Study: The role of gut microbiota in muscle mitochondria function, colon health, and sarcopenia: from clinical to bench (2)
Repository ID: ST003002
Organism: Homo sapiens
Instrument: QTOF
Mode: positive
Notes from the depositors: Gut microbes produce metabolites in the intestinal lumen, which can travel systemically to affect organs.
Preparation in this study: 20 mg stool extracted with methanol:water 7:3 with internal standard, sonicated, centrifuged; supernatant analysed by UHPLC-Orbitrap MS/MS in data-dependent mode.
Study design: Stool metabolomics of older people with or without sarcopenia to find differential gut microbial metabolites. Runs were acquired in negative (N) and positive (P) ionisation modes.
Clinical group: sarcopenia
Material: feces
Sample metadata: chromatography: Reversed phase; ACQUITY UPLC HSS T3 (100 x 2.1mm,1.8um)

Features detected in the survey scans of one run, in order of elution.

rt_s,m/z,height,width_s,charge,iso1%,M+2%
557,359.294,1.2e3,4,-,-,-
557,549.375,7.6e2,5,-,-,-
557,471.288,7.4e2,2,-,-,-
557,575.390,7.2e2,4,-,-,-
557,521.343,5.4e2,5,-,-,-
557,547.359,5.2e2,5,-,-,-
557,495.343,4.8e2,3,-,-,-
557,391.282,3.8e2,5,-,-,-
557,551.391,3.7e2,4,-,-,-
557,413.266,3.6e2,6,-,-,-
557,531.364,8.9e2,4,1,42,-
557,593.333,3.3e2,7,-,-,-
558,475.342,2.6e2,5,-,-,-
558,298.273,1.0e3,3,-,-,-
558,464.312,8.6e2,4,-,-,-
558,320.256,7.6e2,3,-,-,-
558,469.328,7.5e2,3,-,-,-
558,499.375,6.9e2,6,-,-,-
559,457.287,3.5e2,10,-,-,-
559,411.325,3.5e2,2,-,-,-
559,394.329,4.2e2,2,-,-,-
559,486.295,3.4e2,2,-,-,-
560,433.331,5.1e2,5,-,-,-
560,409.198,4.5e2,2,-,-,-
560,387.216,4.4e2,3,-,-,-
560,157.018,2.7e2,3,-,-,-
560,463.346,2.4e2,4,-,-,-
561,373.273,8.5e2,4,-,-,-
561,355.263,6.7e2,3,-,-,-
561,450.356,4.5e2,4,-,-,-
561,831.571,1.0e3,3,1,47,-
561,532.337,6.3e2,5,-,-,-
561,443.256,6.1e2,4,-,-,-
561,467.275,3.4e2,2,-,-,-
562,229.141,3.3e2,19,-,-,-
563,487.341,9.3e2,5,-,-,-
563,89.060,2.8e2,3,-,-,-
563,445.331,7.3e2,21,-,-,-
563,457.330,3.9e2,6,-,-,-
563,497.323,3.2e2,2,-,-,-
564,618.427,9.2e2,3,1,50,-
564,163.133,5.8e2,26,-,-,-
564,455.351,7.4e2,4,-,-,-
564,523.343,2.5e2,2,-,-,-
565,205.143,7.5e2,81,-,-,-
565,180.978,5.8e2,21,-,-,-
565,344.222,5.0e2,2,-,-,-
565,277.215,2.7e2,2,-,-,-
565,207.159,2.5e2,4,-,-,-
566,459.309,3.6e2,14,-,-,-
566,475.341,3.4e2,6,-,-,-
566,333.203,3.4e2,18,-,-,-
567,320.228,3.1e2,3,-,-,-
567,142.977,2.9e2,9,-,-,-
567,317.247,4.3e2,2,-,-,-
568,622.335,1.5e3,3,1,37,-
568,349.235,5.2e2,2,-,-,-
568,344.280,3.4e2,2,-,-,-
568,157.018,2.6e2,5,-,-,-
569,104.993,8.8e2,23,-,-,-
569,228.129,5.9e2,25,-,-,-
570,529.889,5.9e2,80,-,-,-
571,349.274,5.7e2,17,-,-,-
571,80.948,4.1e2,23,-,-,-
571,186.119,2.9e2,12,-,-,-
573,357.326,6.6e2,5,-,-,-
573,157.974,3.9e2,4,-,-,-
574,301.141,1.3e3,5,-,-,-
574,279.158,6.1e2,5,-,-,-
574,486.367,4.5e2,11,-,-,-
574,281.247,9.3e2,10,-,-,-
574,149.023,8.8e2,5,-,-,-
574,419.279,7.9e2,4,-,-,-
574,296.259,5.0e2,3,-,-,-
575,441.261,1.6e3,4,1,26,-
575,436.304,4.3e2,2,-,-,-
576,149.096,7.0e2,9,-,-,-
577,107.967,7.2e2,21,-,-,-
577,457.330,3.1e2,5,-,-,-
578,429.372,1.0e3,7,1,30,-
578,499.375,7.8e2,4,-,-,-
578,309.205,7.0e2,4,-,-,-
578,363.215,6.6e2,3,-,-,-
578,341.231,4.7e2,2,-,-,-
578,277.180,4.6e2,3,-,-,-
578,452.323,3.1e2,3,-,-,-
578,570.456,3.1e2,6,-,-,-
579,453.335,4.1e2,3,-,-,-
579,493.328,4.0e2,3,-,-,-
579,590.308,5.0e2,4,-,-,-
579,158.964,3.8e2,20,-,-,-
580,485.323,8.9e2,22,-,-,-
580,459.309,5.3e2,11,-,-,-
580,207.159,3.0e2,3,-,-,-
581,481.292,9.0e2,8,-,-,-
581,441.298,4.0e2,7,-,-,-
581,591.315,4.1e2,6,-,-,-
581,223.169,3.1e2,4,-,-,-
581,445.366,2.7e2,4,-,-,-
582,463.340,4.8e2,5,-,-,-
582,486.326,2.6e2,5,-,-,-
582,517.349,7.3e2,3,-,-,-
582,501.318,5.2e2,3,-,-,-
582,579.421,3.0e2,2,-,-,-
582,507.363,2.9e2,2,-,-,-
583,531.364,1.2e3,3,-,-,-
583,511.233,9.0e2,4,-,-,-
583,371.258,7.0e2,2,-,-,-
583,529.349,6.0e2,9,-,-,-
583,551.391,5.0e2,2,-,-,-
583,547.357,4.7e2,6,-,-,-
583,560.366,4.0e2,5,-,-,-
583,532.337,3.6e2,4,-,-,-
583,504.338,3.4e2,2,-,-,-
583,81.070,3.2e2,5,-,-,-
583,441.334,1.4e3,3,1,31,-
583,366.262,5.4e2,4,-,-,-
584,869.624,1.4e3,3,1,58,-
584,483.344,8.3e2,6,-,-,-
584,510.356,3.5e2,2,-,-,-
584,538.385,3.0e2,3,-,-,-
584,570.457,2.6e2,4,-,-,-
584,456.276,4.0e2,3,-,-,-
585,587.435,1.2e3,3,2,81,-
585,394.332,9.9e2,3,-,-,-
585,95.085,3.2e2,12,-,-,-
585,344.280,3.2e2,4,-,-,-
586,562.381,6.6e2,3,-,-,-
586,897.490,1.3e3,5,1,56,-
586,521.193,6.3e2,4,-,-,-
586,431.315,5.3e2,5,-,-,-
587,549.375,5.8e2,8,-,-,-
587,559.396,4.2e2,6,-,-,-
587,503.334,1.1e3,9,1,35,-
587,429.319,7.5e2,3,-,-,-
587,557.380,6.7e2,9,-,-,-
587,575.390,5.0e2,7,-,-,-
587,499.338,3.8e2,9,-,-,-
587,579.421,3.4e2,3,-,-,-
587,603.421,3.1e2,3,-,-,-
588,577.405,6.6e2,4,-,-,-
588,487.339,6.4e2,5,-,-,-
588,483.307,4.2e2,7,-,-,-
588,493.328,8.9e2,9,1,38,-
588,507.364,3.4e2,3,-,-,-
588,551.391,3.4e2,3,-,-,-
589,437.341,1.1e3,19,-,-,-
589,441.298,5.7e2,5,-,-,-
589,405.351,5.5e2,4,-,-,-
589,419.330,4.4e2,24,-,-,-
589,281.248,3.2e2,5,-,-,-
589,486.325,3.0e2,3,-,-,-
590,475.341,1.1e3,4,1,50,-
590,149.096,8.6e2,6,-,-,-
590,401.305,8.1e2,3,-,-,-
590,457.330,7.2e2,4,-,-,-
590,453.335,4.9e2,2,-,-,-
590,526.430,3.4e2,6,-,-,-
590,81.070,2.9e2,3,-,-,-
590,335.220,2.8e2,5,-,-,-
590,448.353,2.7e2,2,-,-,-
590,463.341,3.3e2,13,-,-,-
591,459.345,8.0e2,9,-,-,-
591,319.224,5.9e2,15,-,-,-
591,297.242,5.1e2,15,-,-,-
591,533.430,3.9e2,4,-,-,-
591,481.292,1.1e3,4,1,40,-
591,283.263,1.1e3,5,-,-,-
591,466.304,8.1e2,5,-,-,-
591,444.323,7.8e2,4,-,-,-
591,345.237,7.2e2,3,-,-,-
591,279.232,5.5e2,17,-,-,-
591,425.304,5.3e2,3,-,-,-
591,104.993,4.7e2,7,-,-,-
591,427.320,4.6e2,4,-,-,-
591,443.316,3.6e2,4,-,-,-
591,438.344,3.4e2,23,-,-,-
591,295.227,3.2e2,9,-,-,-
591,314.268,3.0e2,3,-,-,-
591,229.141,2.9e2,2,-,-,-
591,477.318,2.8e2,6,-,-,-
591,570.915,2.7e2,4,-,-,-
592,467.312,7.4e2,4,-,-,-
592,391.331,3.6e2,4,-,-,-
592,207.158,2.9e2,7,-,-,-
592,429.372,1.1e3,7,-,-,-
592,369.348,5.1e2,3,-,-,-
593,570.456,3.2e2,18,-,-,-
593,506.352,3.2e2,4,-,-,-
593,427.356,1.6e3,5,1,32,-
593,485.359,6.4e2,7,-,-,-
593,444.354,3.2e2,12,-,-,-
594,493.388,3.9e2,4,-,-,-
594,389.266,3.6e2,3,-,-,-
594,559.395,5.3e2,7,-,-,-
594,588.292,3.5e2,3,-,-,-
594,575.391,3.5e2,5,-,-,-
594,293.210,3.1e2,2,-,-,-
594,547.357,2.8e2,3,-,-,-
595,533.380,9.5e2,4,-,-,-
